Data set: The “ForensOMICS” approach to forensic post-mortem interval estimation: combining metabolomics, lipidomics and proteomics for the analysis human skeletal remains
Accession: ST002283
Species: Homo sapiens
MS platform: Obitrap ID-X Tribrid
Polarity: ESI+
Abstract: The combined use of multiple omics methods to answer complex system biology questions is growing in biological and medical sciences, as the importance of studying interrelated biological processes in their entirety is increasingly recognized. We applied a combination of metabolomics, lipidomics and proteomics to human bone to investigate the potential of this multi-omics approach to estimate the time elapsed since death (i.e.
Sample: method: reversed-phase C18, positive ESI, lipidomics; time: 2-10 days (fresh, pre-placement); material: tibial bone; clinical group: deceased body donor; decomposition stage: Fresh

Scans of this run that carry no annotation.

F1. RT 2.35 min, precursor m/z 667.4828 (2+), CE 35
133.0859	100
173.4530	10
173.4623	43
177.1122	50
184.0734	7
199.1256	11
221.1385	31
243.1518	10
265.1651	7
283.1755	6
309.1915	13
313.3104	17
353.2167	8
357.3373	12
397.2443	8
723.4396	6
784.4900	6
872.5428	11
916.5682	9
960.5881	6
1008.7392	9
1096.7910	7

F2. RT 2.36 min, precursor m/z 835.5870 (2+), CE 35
147.3517	41
147.3611	31
147.3720	24
173.4552	50
173.4645	54
177.1122	100
221.1384	23
229.6528	17
265.1638	20
270.7470	20
283.1756	18
309.1896	17
341.3423	27
353.2190	20
518.3205	18
819.5580	23
827.5735	34
828.0732	24
837.0919	21
1032.6180	21
1169.8533	29
1213.8755	18

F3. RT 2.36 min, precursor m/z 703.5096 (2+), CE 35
133.0858	5
173.4559	5
177.1121	2
688.4832	2
705.4921	100

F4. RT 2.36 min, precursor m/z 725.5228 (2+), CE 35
124.0806	7
133.0859	100
173.4591	61
177.1122	61
199.1251	14
221.1387	38
229.6524	9
309.1911	9
341.3421	18
353.2182	9
385.3694	10
397.2443	8
717.0115	7
725.5231	20
960.5980	8
1004.6240	8
1036.7631	9
1048.6447	8
1124.8191	7
1169.8505	10
1212.8762	9
1256.8981	8

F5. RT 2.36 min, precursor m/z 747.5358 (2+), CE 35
133.0860	100
134.0895	8
173.4574	46
175.0965	8
177.1123	40
199.1254	10
221.1385	26
229.6524	7
265.1653	9
283.1761	6
341.3416	8
353.2181	10
385.3689	11
730.5411	13
739.0174	7
739.5226	11
916.5693	8
960.5948	8
1048.6404	6
1257.9121	8
1300.9347	6
1301.9336	6

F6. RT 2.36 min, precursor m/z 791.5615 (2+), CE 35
133.0859	100
173.4543	20
173.4638	29
175.0968	7
177.1122	45
199.1251	12
221.1386	24
229.6521	5
309.1913	7
341.3426	14
353.2182	6
371.2274	6
385.3688	9
397.2447	6
774.5649	9
783.0433	10
791.5718	21
1092.6735	8
1169.8513	6
1180.7213	6
1213.8735	7
1257.9041	6

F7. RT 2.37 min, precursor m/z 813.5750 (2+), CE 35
147.3570	27
173.4564	44
175.0965	18
177.1122	100
199.1254	32
221.1385	65
251.6649	21
265.1650	19
283.1750	24
309.1904	18
341.3417	33
353.2183	28
397.2448	21
459.2495	60
518.3226	76
805.0579	24
805.5588	24
813.5679	66
1257.9023	17
1301.9287	16
1345.9581	18
1434.0126	16

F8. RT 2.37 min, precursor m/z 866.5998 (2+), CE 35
142.7241	9
149.3710	10
160.9722	9
165.5302	10
173.4587	100
175.0968	13
177.1123	53
221.1387	16
227.1271	13
242.4105	11
246.3611	10
272.8331	10
313.3114	12
510.8340	12
518.3212	18
519.1216	13
522.8226	13
834.9101	11
1179.2751	13
1181.7196	13
1536.2628	12

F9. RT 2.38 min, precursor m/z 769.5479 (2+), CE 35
131.0701	8
133.0859	100
134.0893	6
173.4559	29
173.4655	12
175.0966	11
177.1122	47
199.1249	7
221.1385	16
229.6515	8
283.1753	12
284.3310	11
309.1911	9
341.3418	15
353.2184	8
385.3689	10
761.5375	9
769.5471	16
1004.6136	7
1212.8732	6
1213.8789	7
1300.9269	8

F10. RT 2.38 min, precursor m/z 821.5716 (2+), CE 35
159.1016	10
173.4530	34
173.4629	100
175.0966	16
177.1123	71
178.1161	14
184.0734	14
221.1385	32
233.7964	12
243.1516	11
265.1656	12
283.1761	21
313.3109	29
357.3371	17
518.7600	10
813.5545	15
814.0571	21
1093.6754	12
1120.6801	14
1273.8881	16
1317.9375	19
1425.9535	12

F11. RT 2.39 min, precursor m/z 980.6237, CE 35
104.1068	31
118.8423	2
123.1439	2
124.9998	6
184.0732	68
230.1797	4
282.2809	6
323.0325	3
338.2998	3
404.2716	3
418.6560	3
478.3298	13
496.3405	100
512.9669	3
530.7143	3
771.7318	3
823.9746	4

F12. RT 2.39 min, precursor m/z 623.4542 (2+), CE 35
117.0911	16
131.0701	8
133.0860	72
134.0896	8
173.4575	100
177.1123	45
178.1155	12
199.1253	8
221.1387	29
246.4434	8
283.1743	9
309.1926	12
313.3093	9
353.2191	8
357.3375	7
368.9904	9
502.8148	9
615.4421	9
767.4655	11
828.5147	9
917.5699	10
1105.4939	8

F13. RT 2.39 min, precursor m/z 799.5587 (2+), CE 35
133.0859	91
161.1172	7
173.4597	100
175.0969	8
177.1122	44
199.1253	16
221.1387	23
221.6402	10
283.1750	8
309.1906	8
313.3108	17
357.3364	9
397.2452	7
791.5535	9
799.5533	21
1181.7257	10
1185.8540	7
1229.8802	8
1272.8995	9
1317.9180	7
1404.9755	6
1405.9850	10

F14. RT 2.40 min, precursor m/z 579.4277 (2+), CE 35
117.0910	11
133.0859	100
134.0895	8
173.4539	14
173.4632	31
175.0970	7
177.1122	57
199.1253	22
221.1386	26
243.1515	14
283.1758	7
313.3101	14
357.3370	12
478.2615	11
534.2885	9
635.3844	8
652.4142	9
679.4117	9
696.4406	8
876.6622	10
920.6911	7
1009.7369	8

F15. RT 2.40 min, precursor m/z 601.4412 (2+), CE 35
117.0910	10
131.0702	8
133.0859	100
134.0894	11
147.3581	17
147.3685	9
173.4547	11
173.4637	19
177.1043	8
177.1122	55
178.1156	10
199.1253	9
221.1388	13
239.1492	8
283.1750	8
313.3107	15
342.3090	9
499.1738	17
593.4280	8
877.6618	10
965.7149	8
1009.7393	11

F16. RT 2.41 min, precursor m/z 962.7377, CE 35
104.1071	30
115.1112	29
143.8398	30
173.1536	84
231.1952	43
246.8746	34
282.2798	100
311.0340	42
341.1684	46
384.3285	44
615.9373	42
624.6840	40

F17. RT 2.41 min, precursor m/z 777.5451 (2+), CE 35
131.0703	11
133.0858	100
134.0892	7
155.0992	7
173.4593	81
175.0966	8
177.1122	41
199.1254	8
207.6391	7
221.1385	20
229.6520	8
309.1909	11
313.3102	16
327.2018	7
353.2175	8
357.3372	15
769.5336	8
899.5409	8
1184.8429	9
1228.8767	8
1272.8949	8
1361.9531	11

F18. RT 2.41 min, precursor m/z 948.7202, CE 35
133.0859	100
134.9722	25
136.0884	26
152.8031	28
177.1123	63
353.9650	39
547.0113	36
802.6058	35

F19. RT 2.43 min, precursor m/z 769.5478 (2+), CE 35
131.0703	8
133.0859	100
173.4585	67
177.1123	55
199.1253	16
221.1385	34
229.6516	9
283.1754	8
309.1918	9
341.3424	10
353.2172	11
385.3678	9
761.0359	11
761.5372	13
769.5507	11
916.5700	9
1080.8000	9
1125.8292	10
1212.8715	11
1256.8962	10
1301.9218	12
1344.9559	8

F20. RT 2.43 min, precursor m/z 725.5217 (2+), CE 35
131.0703	8
133.0860	100
161.1171	6
173.4556	21
173.4651	12
175.0966	7
177.1122	56
199.1254	8
221.1386	32
265.1648	7
309.1907	6
341.3427	14
353.2177	12
385.3691	17
397.2435	6
725.5212	16
872.5438	8
916.5704	8
1080.7986	7
1168.8511	6
1212.8724	10
1257.9001	12

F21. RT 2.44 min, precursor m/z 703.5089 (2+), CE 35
133.0859	7
134.0893	3
173.4579	17
177.1122	4
184.0734	4
221.1388	4
335.2201	2
575.3550	3
589.3725	4
617.3993	3
705.4918	100

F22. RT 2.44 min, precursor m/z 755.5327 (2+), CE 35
133.0859	100
134.0891	9
173.4570	49
173.4661	8
175.0966	10
177.1122	58
199.1263	7
221.1385	21
283.1761	7
309.1921	8
313.3109	9
353.2187	7
357.3363	12
358.3398	7
747.5168	8
748.0236	7
922.6028	7
1004.6246	8
1097.7863	9
1141.8245	7
1185.8456	8
1273.9001	7

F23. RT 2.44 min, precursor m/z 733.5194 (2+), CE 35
131.0703	8
133.0860	100
134.0892	13
147.3585	14
147.3690	6
173.4598	32
177.1123	53
178.1156	10
199.1257	7
199.6275	7
221.1385	25
221.6403	8
230.1545	7
243.1508	7
283.1756	8
313.3103	15
357.3380	9
726.0062	11
1009.7427	7
1137.6943	9
1185.8400	7
1229.8829	10

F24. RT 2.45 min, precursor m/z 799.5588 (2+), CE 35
133.0860	100
147.3364	13
147.3477	12
147.3567	37
147.3664	17
147.3768	11
163.2143	12
173.4606	80
177.1123	54
204.9687	11
221.1385	13
265.1649	10
271.8225	12
313.6607	11
357.3371	18
363.5786	12
775.0482	13
799.5548	15
962.5811	13
1220.3384	12
1246.7057	13
1517.8228	14

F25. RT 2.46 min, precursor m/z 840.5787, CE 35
95.8737	8
104.1070	12
133.0857	17
160.1899	11
184.0739	19
227.2009	22
243.0934	14
259.2071	17
277.2153	14
307.9109	15
395.4810	15
544.3361	20
629.1998	16
767.2029	16
840.5662	100

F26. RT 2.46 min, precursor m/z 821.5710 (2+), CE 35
173.4564	100
173.4655	31
177.1124	50
184.0735	31
221.1390	41
234.5183	12
243.1520	12
265.1654	17
270.7404	11
273.6816	12
282.2794	18
283.1756	16
313.3105	25
314.3150	13
318.2357	12
328.8230	11
724.0010	12
813.5629	21
823.0736	13
1252.0055	15
1599.8496	14
1601.6251	14

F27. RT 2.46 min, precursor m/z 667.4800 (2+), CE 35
133.0859	100
147.3575	12
173.4539	9
173.4634	17
175.0965	10
177.1123	58
199.1255	13
221.1385	25
229.6521	7
283.1750	9
313.3109	17
327.2019	9
353.2184	7
357.3380	12
658.9648	7
659.4703	7
667.4832	7
872.5451	9
873.5485	7
960.5921	8
1008.7363	8
1053.7694	7

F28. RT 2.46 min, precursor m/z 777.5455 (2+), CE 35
131.0702	8
133.0859	100
134.0894	10
173.4586	88
177.1123	44
199.1256	10
221.1387	22
251.6652	11
313.3109	15
353.2169	13
357.3377	10
359.4421	7
397.2416	7
480.9537	9
601.8037	7
724.1411	7
1109.8462	8
1185.8512	8
1192.5405	7
1213.8048	8
1317.9229	13
1430.8739	8

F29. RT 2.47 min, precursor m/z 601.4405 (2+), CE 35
117.0911	11
133.0859	100
134.0891	18
173.4568	55
173.4659	12
177.1122	44
178.1156	11
199.6269	11
221.1384	17
311.8630	7
313.3098	8
353.2175	11
417.2600	13
481.3055	11
585.4489	9
593.9296	8
704.7922	8
725.4386	8
768.4734	8
921.6912	7
1001.8092	8
1053.7705	8

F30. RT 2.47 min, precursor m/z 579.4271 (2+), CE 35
131.0706	9
133.0859	100
134.0893	10
143.1869	8
173.4588	93
177.1122	63
184.0738	10
184.3474	9
193.3125	8
213.2042	8
217.4567	8
221.1386	30
222.1422	13
297.1396	9
309.1913	10
313.3110	23
342.6047	10
345.5302	11
357.3374	15
364.3622	9
636.3905	12
917.2612	12
